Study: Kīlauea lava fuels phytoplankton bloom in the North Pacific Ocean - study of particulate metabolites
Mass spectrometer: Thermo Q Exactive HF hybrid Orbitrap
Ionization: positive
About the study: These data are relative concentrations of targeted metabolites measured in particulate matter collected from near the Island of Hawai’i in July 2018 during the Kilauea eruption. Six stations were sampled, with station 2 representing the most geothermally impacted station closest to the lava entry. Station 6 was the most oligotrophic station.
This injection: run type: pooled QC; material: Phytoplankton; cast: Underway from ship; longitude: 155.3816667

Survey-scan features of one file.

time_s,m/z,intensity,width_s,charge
888,587.5492,6.2e4,4,1
889,91.0296,1.2e5,2,-
889,199.0537,4.3e4,18,-
890,95.0609,6.9e4,345,-
891,233.8718,1.3e5,249,-
891,124.0413,4.5e4,17,-
891,95.0495,4.1e4,2,-
892,106.0530,5.2e4,258,-
892,111.0206,5.2e5,8,-
893,91.0296,1.2e5,4,-
893,289.8334,6.2e4,122,-
893,95.0496,4.2e4,4,-
893,222.5802,3.5e4,5,-
894,131.0351,3.8e4,7,-
895,680.4808,3.4e5,3,1
895,104.0373,5.0e4,333,-
895,91.0296,1.3e5,3,-
895,708.5122,1.1e5,3,1
896,144.9683,4.1e4,6,-
896,222.5808,3.7e4,10,-
897,91.0296,1.2e5,2,-
897,95.0496,3.8e4,3,-
898,111.0206,5.0e5,2,-
900,111.0206,4.6e5,1,-
900,222.5824,3.4e4,3,-
901,91.0296,1.1e5,4,-
901,293.8275,4.1e4,92,-
902,95.0496,3.5e4,6,-
904,111.0206,4.8e5,7,-
904,91.0296,1.2e5,2,-
906,291.8304,7.3e4,144,-
907,105.0451,1.2e5,9,-
908,593.5985,2.5e5,5,1
908,91.0296,1.2e5,3,-
908,124.0414,4.3e4,5,-
908,308.7626,3.4e4,97,-
910,684.2035,3.4e4,4,1
910,216.0964,5.0e4,32,-
910,111.0206,4.8e5,14,-
911,91.0296,1.2e5,3,-
913,124.0413,4.6e4,6,-
913,91.0296,1.2e5,3,-
915,540.5357,6.1e4,9,1
916,105.0451,1.0e5,6,-
916,144.9677,3.8e4,22,-
917,91.0296,1.1e5,7,-
919,105.0451,9.8e4,6,-
920,750.4076,5.6e4,4,1
924,248.1700,3.8e4,219,-
929,105.0451,1.0e5,4,-
931,111.0206,3.9e5,4,-
932,91.0296,1.2e5,8,-
933,144.9963,4.1e4,32,-
933,712.0679,3.6e4,132,-
935,111.0206,3.6e5,2,-
936,124.0412,4.6e4,22,-
939,111.0206,6.6e5,8,-
943,105.0451,1.0e5,5,-
943,144.9678,3.4e4,8,-
945,91.0296,1.2e5,11,-
946,568.5669,4.3e4,5,-
947,105.0451,1.0e5,2,-
948,105.0451,9.8e4,4,-
952,91.0296,1.1e5,10,-
952,105.0451,9.1e4,3,-
952,164.9206,4.0e4,150,-
952,124.0413,3.7e4,21,-
955,111.0206,3.0e5,3,-
956,216.0963,4.5e4,21,-
961,105.0452,8.8e4,3,-
966,105.0451,9.3e4,6,-
968,216.0951,4.5e4,20,-
969,111.0206,3.0e5,13,-
969,105.0451,9.0e4,6,-
969,144.9678,4.2e4,12,-
971,94.5460,1.8e5,167,-
971,91.0296,1.1e5,86,-
971,182.0330,2.1e5,365,-
972,216.0964,4.9e4,15,-
972,124.0414,3.8e4,6,-
972,115.0591,3.6e4,49,-
975,105.0451,8.6e4,2,-
976,111.0206,2.9e5,19,-
979,179.0406,3.5e4,160,-
980,714.0647,4.1e4,107,-
980,105.0452,8.6e4,12,-
984,216.0960,3.6e4,7,-
984,144.9681,3.5e4,11,-
990,297.9360,5.6e4,86,-
991,114.5587,2.3e5,213,-
992,171.1492,7.4e5,89,1
992,199.1806,1.1e5,113,1
992,187.1265,1.0e5,16,-
992,144.1385,8.7e4,129,-
992,101.0795,4.8e4,116,-
992,128.1072,3.8e4,49,-
993,198.1854,6.7e4,21,-
993,216.0959,4.9e4,6,-
993,228.2324,4.8e4,55,-
993,180.0730,4.1e4,17,-
993,707.0764,4.1e4,192,-
993,215.0895,7.4e4,79,-
994,196.8652,3.7e4,166,-
995,105.0452,9.4e4,8,-
995,111.0206,2.4e5,49,-
995,152.0567,7.6e4,241,-
996,354.9322,6.1e4,217,1
996,150.1278,4.6e4,117,-
997,216.0963,4.8e4,8,-
1002,105.0451,8.4e4,4,-
1003,177.0436,3.7e4,157,-
1004,167.1544,1.2e5,120,-
1004,216.0965,4.2e4,38,-
1005,105.0451,7.6e4,4,-
1015,115.5575,4.5e4,97,-
1015,215.8972,3.9e4,120,-
1022,194.0098,9.3e4,150,-
1026,217.8944,4.0e4,129,-
1027,198.9652,7.4e4,124,-
1029,104.1074,1.9e5,111,-
1037,218.1572,3.8e4,101,-
1044,144.9677,3.4e4,8,-
1045,265.0036,4.3e4,137,-
1049,110.5221,4.8e4,15,-
1051,250.9880,8.8e4,147,-
1053,158.1540,9.3e4,160,-
1054,200.9623,5.8e4,121,-
1054,169.0887,3.7e4,48,-
1055,144.9679,3.8e4,21,-
1056,717.0616,1.5e5,205,-
1061,144.8904,4.7e4,2,-
1061,144.9970,3.6e4,3,-
1061,336.0533,5.8e4,169,-
1062,196.0069,7.4e4,118,-
1063,342.0446,3.7e4,159,-
1064,338.0504,1.1e5,178,-
1064,719.0586,6.7e4,181,-
1064,720.9814,4.4e4,70,-
1064,713.0675,3.5e5,198,-
1064,709.0735,1.5e5,197,-
1064,720.0200,1.2e5,177,-
1064,343.0059,9.0e4,147,-
1064,340.0475,8.6e4,182,-
1064,345.0029,6.5e4,124,-
1064,724.0141,3.5e4,87,-
1065,718.0230,1.4e5,175,-
1066,711.0705,2.9e5,207,-
1066,715.0646,2.7e5,197,-
1066,716.0259,1.2e5,170,-
1066,722.0170,7.0e4,86,-
1066,103.9559,3.0e5,223,-
1067,341.0088,4.6e4,123,-
1067,814.9901,3.6e4,41,-
1068,714.0289,6.8e4,160,-
1069,110.5221,4.4e4,8,-
1070,94.5464,1.0e5,23,-
1072,110.5220,4.3e4,3,-
1072,415.2118,3.8e4,126,-
1072,179.0638,5.6e4,90,-
1073,296.7904,5.7e4,59,-
1073,171.0998,3.6e4,61,-
1073,218.1572,5.4e4,30,-
1073,140.1435,4.6e4,32,-
1073,281.9583,4.5e4,56,-
1073,173.0786,5.5e4,97,-
1073,722.9784,5.1e4,81,-
1073,138.9066,3.4e4,68,-
1074,103.9559,3.7e5,8,-
1074,162.9070,5.2e4,32,-
1074,810.9960,4.2e4,54,-
1074,182.8702,3.4e4,28,-
1074,298.7875,6.4e4,64,-
1074,203.9337,4.5e4,33,-
1074,126.1028,4.0e4,4,-
1075,173.0673,3.9e4,66,-
1075,396.7158,4.8e4,28,-
1076,190.9020,4.4e4,16,-
1076,180.8731,1.1e5,34,-
1076,136.0217,1.8e5,34,-
1076,105.9541,1.5e5,305,-
1076,223.8968,7.5e4,28,-
1076,724.9755,4.0e4,71,-
1076,198.8622,3.4e4,158,-
1077,145.9792,1.5e5,413,-
1077,94.5473,6.1e4,13,-
1077,365.1362,4.5e4,34,-
1077,221.8997,2.2e5,33,-
1077,425.2876,1.2e5,76,1
1077,169.1700,8.0e4,62,-
1077,147.9773,7.1e4,301,-
1077,270.2792,5.5e4,141,-
1077,201.1500,5.5e4,64,-
1077,398.7129,4.8e4,38,-
1078,106.0530,1.4e5,2,-
1079,110.5221,1.4e5,2,-
1079,192.1325,1.4e5,2,-
1079,110.0606,1.3e5,3,-
